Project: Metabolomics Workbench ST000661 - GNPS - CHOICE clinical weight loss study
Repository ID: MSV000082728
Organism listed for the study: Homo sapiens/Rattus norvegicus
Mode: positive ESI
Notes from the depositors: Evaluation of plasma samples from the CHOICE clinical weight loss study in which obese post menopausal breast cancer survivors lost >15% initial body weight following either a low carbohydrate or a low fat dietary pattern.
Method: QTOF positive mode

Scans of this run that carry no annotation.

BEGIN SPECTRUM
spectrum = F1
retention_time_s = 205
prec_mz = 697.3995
217.0177(575),
485.3562(33),
501.7672(15),
503.3714(999),
523.9653(41),
581.2429(46),
584.9916(10),
585.9851(35),
602.0244(23),
637.3079(89),
662.0411(29),
662.0743(11),
697.4024(604)
END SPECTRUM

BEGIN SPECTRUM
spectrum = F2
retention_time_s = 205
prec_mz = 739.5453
59.0646(89),
259.0609(69),
259.0832(25),
293.0005(26),
460.9500(11),
503.3744(129),
545.3337(10),
545.3522(12),
545.4296(35),
617.3243(56),
619.3082(31),
626.0931(19),
679.2079(20),
679.3126(13),
679.3447(26),
703.2747(13),
721.5462(34),
739.5488(999)
END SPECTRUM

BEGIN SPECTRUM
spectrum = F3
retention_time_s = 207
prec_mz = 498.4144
81.0786(16),
139.0742(34),
155.0789(17),
167.0681(29),
177.0911(101),
193.0847(19),
197.0802(19),
307.3024(31),
333.2486(33),
399.3608(45),
403.3619(185),
404.9520(72),
409.3488(27),
417.3734(89),
427.3588(169),
445.3653(630),
461.9099(57),
463.3777(999)
END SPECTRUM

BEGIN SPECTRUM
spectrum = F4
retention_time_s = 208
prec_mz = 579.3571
147.0651(52),
355.0819(61),
363.2596(290),
385.2187(74),
400.9851(43),
458.9728(34),
465.3030(46),
474.9900(53),
475.0141(58),
483.3155(82),
501.1049(48),
501.3176(36),
501.3318(152),
519.1192(37),
519.3310(116),
543.3319(135),
563.0997(38),
579.3574(999)
END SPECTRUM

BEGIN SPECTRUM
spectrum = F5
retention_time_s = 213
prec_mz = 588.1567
135.0631(356),
326.9663(571),
388.9793(108),
394.0742(272),
402.9879(162),
403.0336(181),
415.0374(850),
463.0025(121),
465.0487(108),
476.0020(112),
477.0056(999),
477.0502(767),
481.0807(177),
493.0372(511),
493.0764(254),
553.0764(845),
571.0878(154),
588.1533(281)
END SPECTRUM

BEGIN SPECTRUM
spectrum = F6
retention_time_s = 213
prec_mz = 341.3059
59.0671(110),
71.0886(151),
84.0864(99),
214.9552(368),
281.0533(451),
323.2257(129),
341.3042(999)
END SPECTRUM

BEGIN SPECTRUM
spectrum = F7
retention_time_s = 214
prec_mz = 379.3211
71.0884(196),
95.0845(104),
113.1309(199),
149.0215(825),
149.0385(196),
196.1042(150),
198.9670(151),
213.1318(117),
214.9583(118),
225.1271(321),
236.1406(205),
249.0707(127),
251.0813(999),
308.1542(627),
315.3040(190),
361.3248(153),
361.3664(102),
379.3219(309)
END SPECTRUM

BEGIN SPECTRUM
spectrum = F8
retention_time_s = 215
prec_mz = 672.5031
171.1117(24),
193.0239(12),
195.0368(364),
227.1257(68),
381.2273(59),
399.2370(168),
467.3839(39),
483.3741(79),
543.1602(105),
559.0604(21),
599.2278(117),
612.2095(89),
637.1628(159),
637.2056(159),
637.4703(257),
655.2798(810),
672.4950(999)
END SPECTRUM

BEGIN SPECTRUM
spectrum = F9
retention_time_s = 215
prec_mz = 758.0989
135.0647(47),
197.0790(175),
259.0943(112),
584.9802(999),
645.0096(25),
646.9968(682),
647.0464(17),
662.9905(14),
663.0313(591),
709.0107(13),
709.0272(25),
723.0685(671),
723.1146(15),
740.0995(29),
741.0833(155),
758.0996(513)
END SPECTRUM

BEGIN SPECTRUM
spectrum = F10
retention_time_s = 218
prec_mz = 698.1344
197.0770(40),
259.1013(43),
446.9732(159),
464.9860(50),
508.9848(194),
524.9708(125),
525.0175(485),
527.0027(51),
586.9749(66),
587.0322(999),
603.0192(41),
603.0579(231),
636.0132(38),
638.1579(89),
653.2853(113),
663.0286(39),
663.0521(88),
698.1358(492)
END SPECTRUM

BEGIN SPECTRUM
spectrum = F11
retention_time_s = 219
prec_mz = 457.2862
73.0506(29),
289.0956(167),
314.9902(36),
326.9694(101),
327.9713(97),
337.2350(66),
337.2509(119),
337.7896(37),
338.3407(49),
345.1648(404),
396.9879(67),
397.0089(93),
401.2238(951),
416.0356(278),
439.2839(28),
439.3090(42),
439.3512(89),
457.2924(999)
END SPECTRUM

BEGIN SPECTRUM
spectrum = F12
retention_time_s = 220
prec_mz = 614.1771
223.0658(110),
266.9969(227),
281.0515(186),
326.9670(166),
341.0247(155),
355.0710(999),
371.1016(404),
400.9805(115),
415.0472(129),
416.0376(145),
429.0882(197),
475.0110(111),
476.0055(188),
489.0516(259),
577.1250(110),
579.1014(163),
579.1208(153),
614.1792(736)
END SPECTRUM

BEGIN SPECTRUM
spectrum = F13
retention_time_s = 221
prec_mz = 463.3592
69.0701(12),
71.0923(19),
151.0692(18),
156.0636(33),
165.0956(77),
177.0894(84),
189.1251(41),
195.0368(51),
195.0457(31),
281.0530(50),
399.3646(15),
403.2997(60),
403.3488(190),
417.3788(84),
427.3911(139),
445.3725(484),
446.1259(95),
463.3593(999)
END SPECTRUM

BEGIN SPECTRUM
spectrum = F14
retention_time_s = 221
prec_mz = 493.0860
73.0472(68),
135.0633(999),
326.9654(848),
384.9565(359),
388.9830(204),
400.9852(984),
415.0334(851),
417.0198(830),
432.9557(132),
433.0189(99),
433.0434(371),
433.0665(66),
460.9532(307),
474.9999(208),
476.9748(139),
477.0363(208),
477.0575(734),
493.0808(318)
END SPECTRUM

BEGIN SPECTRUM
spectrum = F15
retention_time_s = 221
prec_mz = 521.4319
59.0641(350),
155.0692(89),
195.0343(62),
205.1253(77),
419.3519(292),
444.3610(38),
461.2992(115),
461.3219(76),
461.3500(153),
503.4269(160),
521.4278(999)
END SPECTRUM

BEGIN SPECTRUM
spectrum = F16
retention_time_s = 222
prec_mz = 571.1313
135.0625(999),
197.0810(176),
326.9677(912),
341.0133(157),
344.9709(188),
388.9822(288),
401.7884(97),
401.9886(171),
403.0367(338),
415.0389(999),
450.9973(129),
460.9607(305),
461.9502(165),
465.0577(131),
477.0540(920),
481.0863(222),
553.0637(152),
553.1205(415)
END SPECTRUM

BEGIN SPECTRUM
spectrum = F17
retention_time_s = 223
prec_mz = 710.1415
135.0624(418),
197.0775(157),
462.9923(122),
524.9811(120),
525.0142(223),
535.3274(46),
536.9683(166),
537.0162(999),
587.0248(43),
598.9835(97),
599.0364(553),
603.0538(84),
615.0219(101),
615.0648(383),
675.1008(389),
693.0568(42),
693.1172(114),
710.1351(513)
END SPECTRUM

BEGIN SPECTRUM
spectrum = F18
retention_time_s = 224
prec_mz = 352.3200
81.0741(149),
100.0389(83),
116.9709(90),
146.8750(151),
148.8912(76),
195.0376(174),
206.8944(89),
232.9833(718),
250.9935(219),
268.1198(272),
269.1185(102),
293.0049(456),
306.3277(36),
310.1776(146),
311.0129(73),
352.3245(999)
END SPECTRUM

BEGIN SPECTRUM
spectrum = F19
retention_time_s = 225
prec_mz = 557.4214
59.0630(125),
59.0692(56),
195.0394(114),
222.1516(41),
321.3290(41),
356.0687(128),
357.0686(64),
358.0703(82),
373.0986(118),
374.1029(248),
462.9485(102),
464.9352(132),
478.9777(211),
479.0083(65),
496.9787(46),
497.3908(46),
522.3872(62),
557.4197(999)
END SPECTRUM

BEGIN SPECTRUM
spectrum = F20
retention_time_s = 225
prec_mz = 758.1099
197.0793(146),
259.0853(21),
259.0912(53),
584.9860(999),
646.9971(841),
663.0375(502),
698.1796(17),
709.0114(198),
723.0674(807),
723.0897(268),
725.0574(18),
740.1307(54),
740.1576(18),
741.0724(125),
741.1029(257),
758.1042(489)
END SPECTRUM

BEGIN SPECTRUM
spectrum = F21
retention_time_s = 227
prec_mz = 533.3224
355.0681(85),
441.9903(94),
445.0293(47),
472.9734(73),
473.2526(73),
473.2899(110),
533.3295(999)
END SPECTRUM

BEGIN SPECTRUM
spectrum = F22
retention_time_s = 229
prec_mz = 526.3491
73.0464(6),
135.0645(34),
195.1058(40),
227.1985(22),
260.0519(219),
326.9608(98),
326.9849(39),
344.9858(67),
345.0513(40),
384.2270(14),
403.0354(43),
415.0361(245),
419.0604(74),
419.0893(29),
431.0606(254),
526.3532(999)
END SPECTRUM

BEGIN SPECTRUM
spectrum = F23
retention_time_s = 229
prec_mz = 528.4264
73.0566(71),
107.0863(85),
109.1028(86),
155.1098(116),
229.1433(491),
328.9519(150),
339.2876(793),
417.0397(253),
421.0553(212),
469.2583(179),
493.3818(999)
END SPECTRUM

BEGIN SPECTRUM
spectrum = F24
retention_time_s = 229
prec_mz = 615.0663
73.0490(149),
135.0657(348),
282.0483(165),
358.0663(93),
373.0924(95),
373.1080(126),
375.1005(158),
432.0852(136),
460.9511(140),
462.9436(105),
476.9749(178),
537.0155(203),
539.0051(219),
555.0271(192),
580.1074(275),
580.1277(118),
598.1304(220),
599.0308(999)
END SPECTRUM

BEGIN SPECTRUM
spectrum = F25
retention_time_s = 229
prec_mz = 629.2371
223.0637(496),
224.0644(290),
266.9995(271),
267.9996(221),
281.0518(281),
282.0522(248),
297.0829(131),
341.0189(235),
342.0193(277),
355.0709(823),
356.0717(999),
371.1019(658),
372.1028(813),
429.0896(132),
430.0909(311),
445.1209(200),
446.1219(436),
594.1594(161)
END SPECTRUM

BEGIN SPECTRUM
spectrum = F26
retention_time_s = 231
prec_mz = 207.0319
73.0494(28),
115.0025(32),
118.9976(35),
121.0129(14),
132.9309(15),
133.0137(114),
137.0106(11),
151.0258(19),
160.9532(75),
160.9925(12),
162.9709(59),
164.9863(70),
175.9794(29),
177.9600(17),
178.9634(30),
189.0217(51),
191.0003(660),
207.0316(999)
END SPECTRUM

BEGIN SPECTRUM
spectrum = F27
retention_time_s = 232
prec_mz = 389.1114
116.9682(337),
134.9783(50),
152.9884(27),
195.0360(999),
207.0311(22),
223.0621(19),
281.0499(22),
329.0056(17),
371.0543(178)
END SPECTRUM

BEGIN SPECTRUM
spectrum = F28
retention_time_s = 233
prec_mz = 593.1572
73.0500(40),
147.0645(35),
221.0825(124),
248.9877(19),
265.0153(19),
266.9993(223),
281.0515(130),
326.9636(28),
355.0710(999),
371.1047(46),
398.9894(16),
400.9843(102),
401.0086(16),
415.0336(58),
489.0591(30),
577.1292(79),
593.1541(238)
END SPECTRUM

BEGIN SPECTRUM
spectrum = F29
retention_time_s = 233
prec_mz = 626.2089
147.0769(146),
235.0786(277),
237.1291(93),
341.0237(999),
343.0031(334),
429.0971(249),
431.0776(624),
519.1523(137),
591.1813(585)
END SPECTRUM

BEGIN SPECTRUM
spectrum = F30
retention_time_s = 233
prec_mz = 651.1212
73.0489(23),
135.0633(75),
136.0653(58),
197.0772(19),
464.9981(43),
465.9918(58),
476.9831(15),
478.0026(168),
478.0367(58),
503.0758(90),
528.0141(31),
540.0239(140),
556.0451(79),
616.0750(50),
616.1039(83),
651.1276(999)
END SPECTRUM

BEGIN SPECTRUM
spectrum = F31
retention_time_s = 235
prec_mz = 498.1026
59.0646(31),
135.0629(334),
153.0752(14),
197.0763(179),
197.0997(19),
324.9961(21),
372.9746(53),
387.0025(327),
403.0337(561),
405.0133(67),
421.0336(19),
421.0483(19),
449.0212(39),
463.9287(33),
465.0504(999),
479.9865(60),
481.0815(735),
498.1074(256)
END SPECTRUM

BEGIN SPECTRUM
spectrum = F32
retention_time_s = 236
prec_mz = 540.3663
207.0326(334),
208.0330(119),
209.0303(238),
223.0638(646),
224.0644(264),
225.0610(480),
274.0692(261),
281.0518(580),
282.0522(366),
283.0496(803),
297.0840(140),
298.0833(78),
299.0732(345),
300.0621(105),
301.0594(157),
505.1062(144),
523.1181(483),
540.3655(999)
END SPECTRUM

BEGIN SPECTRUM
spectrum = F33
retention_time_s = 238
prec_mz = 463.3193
139.0383(38),
156.0651(162),
157.0654(91),
165.0912(25),
177.0915(29),
189.0939(24),
203.1079(31),
231.1391(20),
281.0517(44),
403.0352(27),
403.3685(53),
427.3598(59),
428.3651(41),
428.3767(32),
445.3668(90),
445.3830(209),
446.3736(56),
463.3177(999)
END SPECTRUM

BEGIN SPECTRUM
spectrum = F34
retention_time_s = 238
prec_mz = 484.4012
85.0312(128),
364.2557(198),
389.3367(205),
405.3763(140),
424.2798(999),
484.4074(664)
END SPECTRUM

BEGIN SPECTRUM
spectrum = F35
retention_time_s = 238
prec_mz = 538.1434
135.0627(93),
136.0685(62),
190.9977(37),
207.0341(467),
223.0603(398),
223.0762(129),
225.0463(60),
281.0508(999),
297.0814(327),
299.0588(212),
299.0709(46),
415.0371(81),
441.9932(112),
461.9467(57),
461.9725(86),
503.1104(89),
521.1218(621),
538.1492(539)
END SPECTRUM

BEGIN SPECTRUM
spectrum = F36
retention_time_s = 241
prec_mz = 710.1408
135.0627(388),
197.0781(166),
463.0010(53),
464.9738(11),
520.9801(25),
525.0161(105),
536.9694(25),
537.0198(999),
555.0401(21),
587.0355(59),
599.0359(527),
603.0547(12),
615.0698(227),
675.0486(22),
675.1005(120),
675.1481(12),
693.1143(116),
710.1417(591)
END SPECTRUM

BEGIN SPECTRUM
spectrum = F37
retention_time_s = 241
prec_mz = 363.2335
81.0708(134),
91.0628(21),
121.0634(40),
123.0496(33),
135.0791(51),
137.1309(89),
137.1395(43),
143.0834(26),
149.0243(54),
149.0597(31),
165.0684(57),
181.1031(20),
194.0816(31),
195.0357(97),
196.0468(21),
227.1068(999),
227.1314(33),
363.2329(775)
END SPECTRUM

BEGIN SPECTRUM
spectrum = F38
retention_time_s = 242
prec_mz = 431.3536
116.9685(317),
134.9771(21),
151.0717(38),
167.0681(82),
174.1508(23),
195.0364(612),
207.0968(15),
235.1336(35),
237.0834(999),
237.2017(16),
298.2843(18),
326.9719(46),
371.1017(15),
403.3709(21),
413.0982(39),
413.3524(49),
415.0410(37),
431.3536(354)
END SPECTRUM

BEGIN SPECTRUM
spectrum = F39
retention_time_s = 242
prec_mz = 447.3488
148.0709(92),
153.0539(140),
195.0360(398),
207.0326(174),
225.0518(91),
253.0928(120),
315.1648(80),
326.9908(205),
341.0200(247),
343.0142(356),
357.0464(86),
371.0691(87),
429.0790(266),
429.0927(125),
429.2790(94),
429.3681(156),
431.0933(251),
447.3460(999)
END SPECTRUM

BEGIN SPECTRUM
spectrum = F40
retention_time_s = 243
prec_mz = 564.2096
135.0594(87),
175.1158(33),
195.0341(409),
267.0049(424),
281.0484(84),
309.0984(162),
355.0717(915),
357.0738(47),
370.0406(483),
371.0542(242),
383.1188(999),
443.8695(212),
504.1101(225),
547.1619(117)
END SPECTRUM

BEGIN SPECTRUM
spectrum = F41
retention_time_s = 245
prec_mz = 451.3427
59.0626(112),
116.9722(54),
125.0653(79),
183.0664(41),
191.1010(56),
195.0338(197),
275.1991(84),
291.2368(69),
315.1946(125),
330.9836(73),
341.0171(62),
384.9431(119),
390.9712(312),
400.9833(175),
433.3284(388),
434.3347(385),
434.3649(77),
451.3366(999)
END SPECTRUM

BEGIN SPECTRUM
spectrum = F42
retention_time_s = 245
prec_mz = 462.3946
135.0789(17),
151.0756(22),
156.0648(22),
165.0896(17),
171.1160(17),
335.3304(48),
381.3509(16),
399.3635(135),
401.3749(23),
402.3434(63),
403.3570(41),
417.3763(20),
419.3539(18),
420.3558(93),
427.3575(49),
444.3857(418),
445.3684(96),
462.3892(999)
END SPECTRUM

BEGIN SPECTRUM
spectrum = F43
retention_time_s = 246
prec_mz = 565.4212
116.9682(38),
195.0358(291),
252.9537(11),
268.9488(33),
295.0012(10),
310.9973(53),
329.0081(135),
353.0461(30),
371.0545(999),
520.3735(13),
565.4276(56)
END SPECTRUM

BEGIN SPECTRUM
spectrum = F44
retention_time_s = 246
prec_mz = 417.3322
69.0712(69),
135.0605(192),
223.1154(164),
303.2872(96),
324.9778(198),
326.9713(298),
328.9638(199),
331.3020(250),
341.0211(457),
357.0685(987),
384.9548(828),
385.3073(216),
399.3524(110),
399.3693(110),
400.3400(861),
400.9850(999),
401.0003(330),
417.3377(991)
END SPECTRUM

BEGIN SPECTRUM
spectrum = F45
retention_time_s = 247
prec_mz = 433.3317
73.0491(72),
116.9701(74),
195.0364(382),
196.0418(79),
238.9994(105),
239.0845(150),
266.9970(66),
326.9676(364),
341.0171(346),
351.2564(351),
373.0817(187),
384.9535(328),
400.9894(419),
415.0371(131),
415.2887(148),
415.3491(123),
417.0250(165),
433.3345(999)
END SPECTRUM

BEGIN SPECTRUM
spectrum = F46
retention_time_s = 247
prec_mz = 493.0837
135.0618(493),
257.0002(109),
326.9653(494),
326.9859(123),
384.9454(179),
388.9885(67),
400.9900(999),
415.0473(93),
417.0113(186),
433.0164(142),
433.0408(379),
460.9750(195),
475.0019(248),
476.9808(447),
477.0342(149),
477.0586(497),
493.0805(51)
END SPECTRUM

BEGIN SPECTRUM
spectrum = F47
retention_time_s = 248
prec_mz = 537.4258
59.0630(339),
97.0749(18),
135.0634(105),
137.0560(42),
161.0952(223),
161.1053(126),
195.0360(189),
281.0508(151),
359.0543(103),
371.1058(70),
386.9288(274),
400.9769(54),
402.9787(36),
519.3997(165),
520.3655(82),
537.4310(999)
END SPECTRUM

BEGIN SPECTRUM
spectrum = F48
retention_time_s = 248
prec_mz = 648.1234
73.0508(43),
135.0625(434),
197.0787(101),
329.0106(52),
400.9874(172),
463.0025(367),
475.0034(834),
475.0384(62),
525.0143(301),
537.0163(999),
541.0452(33),
553.0522(364),
599.0286(35),
613.0924(711),
629.9816(54),
630.0248(72),
631.0980(306),
648.1227(860)
END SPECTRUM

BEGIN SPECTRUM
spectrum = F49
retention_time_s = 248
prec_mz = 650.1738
135.0630(852),
197.0775(298),
326.9648(396),
388.9839(405),
464.9988(96),
465.0447(61),
476.0016(61),
477.0062(90),
477.0516(999),
527.0152(61),
539.0187(308),
539.0691(799),
555.0559(167),
555.0951(415),
609.0677(70),
615.0885(204),
633.1112(75),
650.1736(842)
END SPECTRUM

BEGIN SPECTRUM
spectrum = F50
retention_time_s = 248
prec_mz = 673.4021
59.0647(45),
195.0359(999),
221.1045(132),
372.1038(114),
402.0122(118),
403.9874(59),
415.1393(241),
416.1271(361),
463.3502(191),
522.9688(135),
596.9847(216),
619.0167(147),
655.1862(76),
673.4042(230)
END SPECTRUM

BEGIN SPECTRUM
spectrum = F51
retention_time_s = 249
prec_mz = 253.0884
59.0640(441),
88.9370(22),
114.9524(27),
116.9685(806),
134.9774(68),
152.9894(35),
159.0129(10),
169.1091(12),
195.0356(999),
253.0903(78)
END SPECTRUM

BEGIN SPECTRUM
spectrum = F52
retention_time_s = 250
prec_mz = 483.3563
59.0639(103),
81.0687(17),
147.1190(23),
149.1371(30),
171.0416(16),
245.1536(39),
255.1448(30),
285.1831(52),
313.1717(16),
353.2351(35),
369.2354(42),
369.2514(18),
420.3635(51),
423.3303(25),
425.3035(164),
437.3776(39),
465.3576(94),
483.3546(999)
END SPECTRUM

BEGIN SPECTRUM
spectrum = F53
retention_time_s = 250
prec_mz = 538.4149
59.0619(49),
59.0674(45),
137.0644(57),
219.1343(58),
281.0391(33),
307.3061(51),
415.3545(89),
443.3497(82),
443.3705(41),
446.3684(113),
461.3645(247),
503.1074(66),
503.3745(372),
520.4121(67),
521.1493(67),
521.3787(145),
521.4004(67),
538.4213(999)
END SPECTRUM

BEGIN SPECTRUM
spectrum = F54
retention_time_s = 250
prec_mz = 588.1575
73.0486(47),
135.0626(411),
197.0792(32),
326.9662(634),
341.0171(25),
344.9770(30),
388.9835(127),
399.0025(39),
403.0326(116),
406.9853(22),
415.0373(539),
465.0493(53),
477.0529(999),
481.0843(43),
493.0833(241),
553.1201(85),
571.1274(81),
588.1585(419)
END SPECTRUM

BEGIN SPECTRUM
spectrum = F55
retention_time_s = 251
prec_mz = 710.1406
75.0285(15),
135.0622(514),
197.0778(307),
215.0860(29),
384.9530(14),
402.9575(14),
463.0021(143),
525.0203(235),
537.0197(999),
587.0337(108),
599.0369(779),
603.0594(30),
603.1110(25),
615.0653(476),
661.0482(74),
675.1082(309),
693.1200(202),
710.1412(823)
END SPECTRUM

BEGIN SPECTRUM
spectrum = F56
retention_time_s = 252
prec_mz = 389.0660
116.9683(323),
134.9789(47),
152.9886(23),
195.0361(999),
329.0076(15),
371.0549(166),
389.0661(54)
END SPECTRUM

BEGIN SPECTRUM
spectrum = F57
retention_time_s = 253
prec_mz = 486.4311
281.0543(22),
425.3365(83),
468.3453(551),
486.4291(999)
END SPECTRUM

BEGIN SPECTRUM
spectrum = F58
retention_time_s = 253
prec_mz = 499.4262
59.0646(380),
59.0863(8),
137.1329(6),
439.3370(75),
499.4306(999)
END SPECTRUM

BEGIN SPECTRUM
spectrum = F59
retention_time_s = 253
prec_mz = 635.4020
116.9681(69),
195.0359(999),
400.9889(15),
441.3098(23),
462.9529(43),
547.3647(43),
575.2994(65),
617.2101(36),
635.4028(368)
END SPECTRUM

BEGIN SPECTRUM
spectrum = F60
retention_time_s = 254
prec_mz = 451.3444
57.0794(85),
59.0635(259),
153.0556(139),
167.0871(290),
195.0290(157),
232.9790(514),
348.8730(210),
390.9767(999),
433.3293(234)
END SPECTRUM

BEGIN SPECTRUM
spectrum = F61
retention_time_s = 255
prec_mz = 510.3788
104.1065(291),
141.0507(56),
184.0733(999),
205.1224(136),
389.3405(562),
415.0360(387),
433.3323(693),
450.1477(202),
450.3752(202),
469.3401(309),
469.3636(103),
508.7172(321)
END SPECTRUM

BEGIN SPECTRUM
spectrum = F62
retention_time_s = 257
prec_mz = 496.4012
184.0761(308),
191.1101(121),
279.1942(146),
377.2729(668),
377.2859(227),
378.2737(284),
385.9509(172),
387.9350(230),
391.3228(519),
395.2855(174),
403.9693(410),
419.3406(576),
436.2257(274),
437.3647(427),
443.3542(368),
461.3608(676),
479.3765(999),
496.4074(195)
END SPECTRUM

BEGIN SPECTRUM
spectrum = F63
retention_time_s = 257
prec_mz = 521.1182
147.0633(16),
149.0466(13),
207.0325(443),
223.0634(869),
225.0453(50),
265.0229(37),
281.0526(999),
283.0434(20),
297.0846(110),
299.0646(153),
326.9651(21),
400.9791(27),
415.0433(17),
489.0562(15),
503.1096(140),
521.1254(211)
END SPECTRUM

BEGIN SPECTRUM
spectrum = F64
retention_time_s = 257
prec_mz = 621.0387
146.8704(24),
146.8816(30),
148.8868(37),
232.9834(94),
233.0038(10),
324.9070(135),
324.9412(18),
340.8972(9),
341.0170(25),
342.9218(19),
427.0132(873),
427.0698(21),
445.0205(113),
464.9423(29),
561.0692(32),
601.1073(49),
603.0299(444),
621.0392(999)
END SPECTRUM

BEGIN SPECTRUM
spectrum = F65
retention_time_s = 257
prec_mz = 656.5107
177.1250(170),
195.0350(903),
311.2617(259),
351.2547(115),
355.0654(180),
409.3277(248),
444.4036(86),
462.3490(88),
462.3987(113),
465.3460(220),
473.1460(133),
521.3752(93),
587.4915(132),
621.2529(102),
621.4707(204),
639.3213(310),
639.4885(103),
656.5144(999)
END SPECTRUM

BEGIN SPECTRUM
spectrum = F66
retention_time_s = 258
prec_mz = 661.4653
59.0649(16),
195.0363(116),
201.0418(15),
466.3675(34),
467.3566(86),
467.3787(63),
476.3713(46),
501.3690(36),
531.3591(12),
573.3711(134),
601.2560(39),
601.2776(26),
617.3101(53),
619.0767(26),
661.4636(999)
END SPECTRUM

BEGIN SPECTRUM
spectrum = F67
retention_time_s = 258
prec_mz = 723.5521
59.0622(100),
59.0742(100),
217.0192(759),
337.2871(479),
461.9502(840),
529.3596(999),
654.4766(333),
654.4969(333)
END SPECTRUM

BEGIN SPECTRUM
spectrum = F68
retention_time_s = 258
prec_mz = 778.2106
73.0472(46),
197.0823(67),
223.0637(135),
267.0005(53),
281.0509(227),
297.0872(41),
341.0260(153),
355.0708(710),
371.1048(583),
373.0952(46),
389.1076(58),
429.0910(446),
445.1195(110),
447.0997(50),
521.1143(81),
683.0588(46),
743.1291(65),
778.2153(999)
END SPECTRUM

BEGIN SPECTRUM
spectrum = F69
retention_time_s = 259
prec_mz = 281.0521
73.0466(16),
73.0589(18),
84.0814(15),
84.0887(15),
151.0227(10),
158.9984(27),
190.9994(41),
191.0060(37),
192.9873(15),
203.0049(12),
205.0178(74),
207.0367(54),
239.1422(50),
248.9880(203),
265.0201(304),
266.9958(9),
281.0509(999)
END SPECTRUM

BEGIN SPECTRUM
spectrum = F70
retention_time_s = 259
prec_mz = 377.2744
98.9805(23),
256.9635(272),
257.0057(37),
294.1581(10),
377.2730(999)
END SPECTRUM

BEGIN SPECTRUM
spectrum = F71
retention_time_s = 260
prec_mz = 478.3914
207.0307(276),
221.0845(295),
223.0628(216),
223.0827(106),
225.0417(116),
266.9983(310),
281.0516(768),
297.0838(371),
346.3033(90),
355.0682(717),
371.1019(999),
377.2737(874),
415.3561(92),
443.3518(261),
443.3822(102),
460.3776(160),
461.3566(173),
478.3877(656)
END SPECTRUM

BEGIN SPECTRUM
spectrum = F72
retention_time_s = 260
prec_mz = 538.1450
191.0012(28),
207.0323(379),
223.0634(796),
225.0416(56),
265.0201(15),
281.0512(999),
297.0830(161),
299.0616(211),
299.0844(12),
326.9685(29),
341.0266(16),
415.0346(49),
431.0654(17),
503.1053(71),
521.1178(339),
538.1454(308)
END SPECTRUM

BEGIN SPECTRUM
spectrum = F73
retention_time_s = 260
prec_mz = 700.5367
135.1166(245),
184.0676(999),
195.0372(392),
227.1281(423),
267.1652(229),
291.2007(239),
339.2883(517),
357.0763(133),
489.0385(155),
580.5436(338),
659.2929(810)
END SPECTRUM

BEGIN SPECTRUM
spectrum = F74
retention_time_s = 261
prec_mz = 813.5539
59.0647(33),
184.0722(31),
195.0445(32),
197.0799(14),
474.9895(14),
628.5323(41),
753.3539(18),
767.5716(18),
795.4964(28),
795.5350(60),
795.5740(92),
813.5443(999)
END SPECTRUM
